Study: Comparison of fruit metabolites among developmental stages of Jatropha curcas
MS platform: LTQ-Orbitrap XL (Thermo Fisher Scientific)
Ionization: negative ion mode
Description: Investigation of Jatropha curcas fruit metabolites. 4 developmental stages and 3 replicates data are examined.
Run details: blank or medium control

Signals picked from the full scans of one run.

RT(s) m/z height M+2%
2539 577.216 6.4e4 -
2539 788.438 4.9e4 -
2539 450.315 4.4e4 -
2539 1246.414 3.5e4 -
2541 218.958 3.9e4 -
2541 826.447 3.9e4 -
2541 1127.480 3.3e4 -
2543 455.277 6.0e4 -
2543 267.143 5.3e4 -
2543 408.263 4.3e4 -
2543 709.373 4.0e4 -
2543 709.096 3.0e4 -
2544 577.234 5.6e4 -
2544 577.252 5.1e4 -
2544 313.238 4.3e4 -
2544 970.435 4.1e4 -
2544 862.542 3.8e4 -
2544 802.559 3.3e4 -
2544 577.385 3.1e4 -
2548 568.105 5.5e4 -
2548 762.599 3.9e4 -
2548 528.291 3.6e4 -
2550 836.356 4.9e4 -
2550 321.173 3.7e4 -
2551 577.270 7.0e4 -
2551 606.148 4.1e4 -
2551 766.435 3.8e4 -
2551 304.100 3.8e4 -
2551 404.255 3.0e4 -
2551 251.071 3.0e4 -
2553 968.438 5.3e4 -
2553 124.980 4.1e4 -
2553 1032.573 3.4e4 -
2553 477.325 3.0e4 -
2553 868.297 2.9e4 -
2555 288.946 5.4e4 -
2555 704.567 4.5e4 -
2555 584.353 3.8e4 -
2557 577.297 4.7e4 -
2557 724.555 3.9e4 -
